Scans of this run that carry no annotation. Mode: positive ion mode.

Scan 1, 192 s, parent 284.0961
103.0386,4
131.0334,17
133.0490,5
133.0854,4
152.0560,3
158.1530,3
161.0438,29
189.0384,20
217.0332,100
239.1477,5

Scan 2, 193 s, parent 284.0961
217.0006,32
234.9576,2
239.1177,27
248.9983,100
252.0260,73
266.1602,6
267.1022,3

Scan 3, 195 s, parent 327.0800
89.0270,9
133.0077,33
174.9247,11
177.0348,21
221.0188,12
239.0684,9
250.9559,100
253.1897,2
265.1107,4
267.0863,4
283.1107,7
291.0781,3
295.0872,4
308.1831,4
309.1847,23
310.2367,8
318.2802,3

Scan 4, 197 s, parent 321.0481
149.0000,5
165.0596,5
194.9761,100
195.8063,4
249.1744,5
250.0857,5
261.1942,4
263.1478,5
264.2122,3
275.1869,4
277.2474,5
279.1926,3
285.1191,9
289.1048,10
290.8527,4
302.2304,6
303.1243,34
304.1457,9

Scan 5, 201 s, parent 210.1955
91.0362,28
105.9708,3
116.9677,8
117.9705,6
123.9811,7
129.9859,3
139.1224,12
148.9245,16
149.0114,6
150.0202,4
151.0570,37
162.9388,4
165.9912,22
169.9847,31
180.9506,100
192.9507,21
193.1323,10
210.1953,67

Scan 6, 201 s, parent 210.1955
63.0870,2
150.0000,6
151.0312,40
153.9290,2
165.1182,5
167.9382,6
178.1835,4
180.9504,6
191.9407,100

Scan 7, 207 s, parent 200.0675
98.9750,2
116.9716,2
117.9745,2
140.9941,61
157.9737,8
158.9781,11
175.9832,2
176.9878,3
200.0672,100

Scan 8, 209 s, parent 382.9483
202.9925,5
219.0327,17
221.1430,7
234.8959,9
247.3071,5
250.1043,4
284.9057,73
295.0035,5
296.0722,8
300.8985,100
306.9703,5
314.9884,6
322.9995,14
324.1654,4
338.3778,18
339.1250,28
350.9828,9
364.9564,30

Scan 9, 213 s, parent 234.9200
98.9750,21
136.9395,100
160.0263,4
160.9010,5
163.0363,4
174.0056,4
175.9844,28
179.1059,26
191.1815,4
193.0117,8
203.0111,4
217.1593,3
217.1938,22
234.9179,11

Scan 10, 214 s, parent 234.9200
85.1106,4
121.9578,3
136.8441,96
151.0842,5
162.9869,5
165.1437,10
175.0706,17
175.9737,13
176.9576,4
179.1047,16
189.1354,5
190.1840,3
191.1371,6
194.0343,3
207.1866,10
216.0345,10
217.1538,100
218.0829,10

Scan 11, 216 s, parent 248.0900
103.0386,2
140.9952,1
143.0109,1
145.0489,1
160.0171,5
160.0372,1
169.0262,2
171.0419,3
188.0480,6
189.0748,6
202.0199,1
203.0112,8
203.0318,1
204.0355,4
204.0995,1
205.0268,42
206.0786,3
248.0889,100

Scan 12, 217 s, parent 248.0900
85.0523,4
188.0591,7
189.0269,26
203.0358,8
204.0864,31
205.0245,100
230.1274,8
231.0912,7

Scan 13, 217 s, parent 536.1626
147.0647,4
149.0441,56
167.0545,12
221.0830,12
223.0622,10
225.0416,5
239.0934,6
281.0497,75
299.0603,100
326.9638,6
341.0162,10
344.9745,25
355.0682,2
359.0269,15
415.0345,42
503.1030,2

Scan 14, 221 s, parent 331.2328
185.0657,100
187.1106,10
199.0876,22
252.9647,4
255.0086,2
256.1693,13
274.1478,13
286.1811,2
287.1968,28
288.1608,9
299.1709,2
313.2135,3

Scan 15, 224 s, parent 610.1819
104.1069,2
149.0441,17
167.0543,3
184.0723,6
221.0831,28
225.0410,3
239.0936,13
266.9974,5
281.0497,16
285.0083,31
299.0603,19
344.9744,5
355.0682,100
400.9829,11
415.0339,10
418.9932,6

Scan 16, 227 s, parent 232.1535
85.0117,19
144.0375,2
168.1013,2
172.9914,100
173.8355,3
188.9961,2
200.0882,9
214.1301,9
215.0681,11

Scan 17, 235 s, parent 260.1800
85.0856,16
129.1458,3
144.0373,8
168.1752,2
171.1190,2
183.1879,3
185.2392,2
189.0907,3
197.0819,4
201.1137,100
202.1414,4
204.1861,3
215.1694,3
228.1660,10
242.1183,28
243.0573,18
244.0016,3

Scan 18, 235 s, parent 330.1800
98.9838,4
109.1007,4
127.0318,7
127.1111,3
195.0940,9
227.0835,9
227.1200,13
286.1571,32
286.1932,100

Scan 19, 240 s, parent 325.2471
171.1299,3
255.1892,9
262.1833,5
272.1990,25
273.1345,20
290.1833,100
291.1712,11
307.2254,35
308.2267,67

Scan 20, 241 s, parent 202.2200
114.0839,3
123.0613,5
125.0224,2
126.0958,3
142.0468,100
154.0079,3
159.0582,3
160.1877,3
166.0433,2
167.0899,20
170.0633,11
184.1996,48
185.1277,65

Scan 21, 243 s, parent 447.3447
85.1151,16
141.0440,45
148.9417,5
287.2028,4
289.0865,100
307.1482,34
315.0502,3
325.2694,14
370.1079,4
388.2506,4
402.3258,4
403.3056,6
415.3814,16
417.2383,3
429.2614,27
430.2814,17
431.1339,55
431.9409,4

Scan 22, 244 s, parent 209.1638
81.1050,4
97.0776,4
110.0833,5
113.0822,8
127.1709,5
135.0330,4
138.1048,5
151.1179,8
153.1966,5
163.1581,7
165.1879,5
166.0671,4
167.1199,11
173.1136,6
177.0852,56
181.0856,13
191.1035,100
192.0094,46

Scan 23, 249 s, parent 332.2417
85.0436,45
145.0119,48
146.0244,9
153.0401,18
171.1584,17
172.1440,11
187.1326,8
217.2730,8
255.1371,62
256.2411,44
270.3146,10
273.1187,100
274.1514,88
291.1761,8
297.2859,16
301.1968,15
315.2373,85
316.1498,9

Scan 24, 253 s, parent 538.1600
149.0441,95
150.0431,13
151.0408,26
167.0549,21
221.0833,15
223.0655,9
281.0495,67
282.0501,36
283.0471,70
299.0601,92
300.0605,42
301.0573,100
343.0135,9
346.9729,33
361.0238,19
415.0336,14
416.0349,11
417.0323,90

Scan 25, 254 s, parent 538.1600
280.9741,10
281.9691,6
283.0360,13
494.3571,3
504.1892,3
505.1010,39
520.2274,9
521.1194,100
521.7415,5

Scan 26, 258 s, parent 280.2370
104.1279,29
150.0253,17
164.0663,14
166.1329,15
177.0239,24
196.0979,12
205.0580,29
206.0535,54
209.0724,29
220.0189,22
221.0370,37
232.2252,14
234.2142,22
235.1924,17
238.1292,38
239.0486,12
262.2101,100
263.1462,51

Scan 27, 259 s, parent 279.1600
113.1114,2
148.9729,22
163.1741,4
165.1385,2
167.0905,5
193.0503,2
205.0757,100
208.1526,3
220.1778,4
221.1368,2
235.2484,4
237.2547,4
243.2828,11
247.1875,6
251.2799,3
261.2111,59
262.0799,7

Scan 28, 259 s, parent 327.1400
98.9837,100
174.9910,34
180.8914,2
250.9982,5
257.1795,5
273.2050,2
274.1923,6
275.1895,13
291.2130,4
292.2162,9
293.2013,5
295.1057,3
310.2279,2
327.1399,5

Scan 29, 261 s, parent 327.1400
175.0015,7
250.9576,100
253.1961,3
267.2390,2
269.0861,21
273.2200,5
274.2251,6
275.2052,3
281.1689,2
290.2379,3
291.3141,14
292.2061,19
292.9196,4
295.2187,4
308.3631,4
309.1740,23
310.1972,23

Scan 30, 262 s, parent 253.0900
135.1431,4
141.1647,4
147.1034,3
161.1528,5
165.1251,4
175.9200,5
183.1353,6
189.1449,4
193.1299,10
195.1310,18
197.1078,9
211.1151,10
217.2044,25
221.1933,10
225.2169,4
226.1240,7
235.1169,100
236.1513,16

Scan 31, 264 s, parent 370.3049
116.9675,22
118.9840,3
195.0349,100
200.1630,2
205.9377,2
207.1007,8
268.9480,8
310.9961,5
328.0798,11

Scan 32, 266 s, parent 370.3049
207.1494,7
227.2789,5
252.1304,6
293.0876,12
307.2233,13
310.1772,10
311.0316,7
325.2560,100
326.2164,8
328.3345,7
329.0605,15
334.2860,4
335.3864,12
338.1306,14
339.3088,5
352.2288,36
353.2599,25
355.1656,6

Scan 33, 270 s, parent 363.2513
148.9703,19
205.1841,5
232.2264,4
233.2288,6
247.0849,100
247.9755,4
265.1099,24
305.1657,5
316.2429,4
318.2806,11
319.3417,4
320.3026,4
327.3296,6
331.1352,16
332.2115,4
345.2742,49
346.3231,8
354.6740,7

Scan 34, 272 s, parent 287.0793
97.0745,4
157.0822,4
168.1130,4
177.1248,100
181.0363,4
187.2302,5
189.0879,5
205.1395,3
211.1666,3
213.2507,4
227.1993,3
229.1897,4
231.1154,5
241.2548,4
255.2154,9
255.9991,3
269.1210,36
270.2152,16

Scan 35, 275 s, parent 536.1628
147.0650,4
149.0441,54
167.0546,13
221.0834,11
223.0622,11
225.0414,4
239.0937,5
281.0498,78
299.0604,100
326.9636,6
341.0162,11
344.9745,22
355.0675,2
359.0269,16
415.0346,44
503.1029,2

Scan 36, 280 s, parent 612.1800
149.0443,21
221.0829,38
222.0840,9
223.0791,8
239.0934,14
281.0496,11
283.0472,8
285.0081,29
286.0081,10
287.0054,29
299.0604,11
301.0565,12
344.9719,7
355.0681,63
356.0692,36
357.0657,100
402.9821,12
417.0334,8

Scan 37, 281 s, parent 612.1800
221.0957,5
281.0783,5
283.0953,4
355.0820,60
356.0882,40
357.0782,100
371.0806,5
373.1667,6
426.3578,3
427.3467,13
549.3124,4
554.1677,2
576.1935,3
579.1316,8
580.3934,3
593.6559,4
594.3145,9
595.2196,9

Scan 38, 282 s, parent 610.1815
149.0442,17
167.0540,4
221.0831,28
225.0421,2
239.0937,15
266.9979,4
281.0499,13
285.0083,29
299.0605,19
344.9744,5
355.0682,100
400.9831,12
415.0348,10
418.9929,7
425.3239,9

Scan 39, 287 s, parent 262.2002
123.0055,31
129.1420,13
137.1094,14
158.1075,16
199.1981,49
205.0882,18
206.0771,18
216.1208,20
217.2481,57
218.1202,16
219.2439,18
220.1844,22
227.1497,30
230.1443,51
234.0796,17
244.0576,88
245.1874,100
254.2861,14

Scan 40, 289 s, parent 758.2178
149.0441,73
167.0550,21
184.0720,38
212.7738,8
214.7885,6
221.0830,36
225.0419,42
239.0944,21
281.0497,77
285.0088,13
299.0605,100
341.0156,51
344.9726,25
355.0679,52
359.0263,63
415.0339,60
429.0836,10
713.5991,8

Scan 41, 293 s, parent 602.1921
138.0214,8
321.0254,2
331.1289,46
369.1800,8
377.0897,19
387.1911,67
409.1155,15
433.1516,100
447.1688,2
465.1774,66

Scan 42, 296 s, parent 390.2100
155.1938,13
227.1993,28
260.1385,10
269.0957,16
271.2141,9
309.2258,19
309.9765,10
316.2573,18
327.1971,60
332.1938,8
344.0403,11
345.0986,100
356.0411,9
358.2687,44
368.3591,10
369.3110,8
372.1306,95
373.1696,52

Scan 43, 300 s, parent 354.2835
103.0393,100
175.0756,76
266.9802,4
295.1523,2
296.2801,5
301.2731,4
309.1980,14
319.3348,5
322.2167,3
336.2399,23
337.2470,49
338.1103,3

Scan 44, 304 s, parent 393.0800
151.0153,2
155.0097,7
163.0149,4
175.0140,3
239.0455,4
337.0223,100
393.0847,89

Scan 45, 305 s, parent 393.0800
148.9695,4
149.9703,2
154.8760,14
239.2139,2
280.1674,3
281.1833,2
330.0601,2
335.0966,3
336.9939,100
338.0558,9
347.2144,2
348.2616,3
349.6560,2
371.6939,2
375.3110,12
376.1583,2

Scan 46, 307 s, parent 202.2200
100.0700,2
128.0954,4
142.1112,100
142.9214,4
160.2068,8
161.1211,10
161.9721,21
162.7974,3
166.1725,3
167.0499,4
184.1132,39
185.1483,58
192.9817,2

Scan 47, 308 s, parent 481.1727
95.0853,4
113.0000,3
165.0302,9
173.0827,2
181.0251,5
195.0404,55
275.8378,2
305.2156,2
313.1194,12
331.1273,3
346.1633,4
369.0473,12
369.1823,14
425.1104,100
429.8312,2
437.2649,10
463.3209,4
481.1726,38

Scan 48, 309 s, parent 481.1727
195.0489,5
327.9879,2
341.2003,2
369.2729,3
418.4214,2
425.1026,100
425.7593,6
436.3326,3
437.3170,15
449.2186,6
462.4096,6
463.4026,17
464.3398,5

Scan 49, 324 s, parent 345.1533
155.0335,97
173.0074,100
217.0168,54
221.1889,7
244.2526,7
259.1596,7
271.1287,7
282.0682,7
285.1269,11
287.1387,14
299.1008,7
300.2219,24
303.0161,13
304.0242,8
313.2118,20
317.3430,12
327.1483,96
328.2305,19

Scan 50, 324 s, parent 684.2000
149.0440,55
167.0550,14
221.0829,42
223.0608,5
225.0413,52
239.0934,21
266.9976,6
281.0500,14
285.0079,49
299.0604,22
324.9831,8
341.0160,73
342.9971,4
355.0675,34
359.0266,100
400.9833,18
418.9947,8
429.0865,5

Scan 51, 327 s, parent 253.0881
107.0832,2
119.1266,3
121.0876,5
137.0733,5
153.1981,3
169.1512,4
175.1215,5
177.0572,6
193.1635,6
195.0649,19
197.1523,12
207.1706,11
209.1304,6
211.0832,11
217.1782,22
225.1681,6
235.1347,100
236.0515,10

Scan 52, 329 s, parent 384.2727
85.0220,29
103.0868,23
121.0906,12
145.0470,12
163.0807,100
175.1120,16
177.0862,17
181.1636,23
187.1014,23
205.1434,30
223.1277,18
307.2023,24
321.3034,11
325.2558,32
337.1871,12
339.1198,28
366.1766,28
367.2044,18

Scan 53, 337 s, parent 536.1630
147.0649,4
149.0441,57
167.0546,14
173.0804,3
174.0837,2
221.0831,10
223.0624,9
225.0418,4
239.0935,6
281.0498,80
299.0604,100
326.9637,6
341.0162,10
344.9745,22
355.0679,4
359.0271,17
415.0347,47
519.2330,2

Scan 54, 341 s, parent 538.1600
149.0441,95
151.0407,23
167.0551,16
221.0822,14
223.0640,14
281.0500,68
282.0500,30
283.0471,73
299.0602,80
300.0609,38
301.0576,100
343.0146,12
344.9740,14
346.9727,32
361.0237,18
415.0333,14
417.0327,78
478.8622,12

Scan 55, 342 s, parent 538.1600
281.0705,10
282.1300,4
283.0285,12
493.2884,4
504.0049,3
505.1501,37
519.6997,3
520.5475,13
521.1782,100

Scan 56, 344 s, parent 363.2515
99.0846,35
148.9453,25
195.1538,3
233.2565,3
247.0683,100
247.7888,4
259.0038,6
265.1601,15
267.1907,3
300.3555,9
303.1226,7
305.2166,4
319.1447,5
321.1362,7
327.2683,3
331.2956,8
345.1613,34
346.2853,5

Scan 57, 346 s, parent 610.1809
149.0441,17
167.0547,5
221.0832,28
225.0410,2
239.0938,13
266.9980,4
281.0498,13
285.0083,32
299.0603,19
344.9750,4
355.0681,100
400.9836,12
415.0351,9
418.9933,6
425.3239,11

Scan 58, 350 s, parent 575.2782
194.0976,19
317.1520,25
327.4077,20
445.8051,27
458.2779,19
476.8258,29
477.4589,35
493.2518,26
499.2951,21
511.8846,30
515.3720,54
517.3322,18
530.3270,32
531.3511,26
533.4144,29
556.7329,36
557.5060,100
558.5298,25

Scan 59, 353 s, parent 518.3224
113.1498,3
173.0421,4
174.0833,3
184.0614,22
437.1820,4
439.2807,2
455.3741,6
459.2617,5
473.4832,5
474.4094,3
482.4702,3
486.3385,3
500.3515,100
501.3108,15

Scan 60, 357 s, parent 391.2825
113.0897,33
148.9377,97
166.9733,22
260.9677,25
279.0981,100
373.2511,11
374.2670,8

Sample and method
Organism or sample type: Mus musculus
Acquired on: LTQ Orbitrap Velos
Study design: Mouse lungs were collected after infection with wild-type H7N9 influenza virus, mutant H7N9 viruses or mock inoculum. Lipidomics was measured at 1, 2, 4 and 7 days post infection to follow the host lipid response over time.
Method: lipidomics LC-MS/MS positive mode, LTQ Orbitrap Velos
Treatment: mock infection (PBS)
Time: 4 days
Material: lung
Title: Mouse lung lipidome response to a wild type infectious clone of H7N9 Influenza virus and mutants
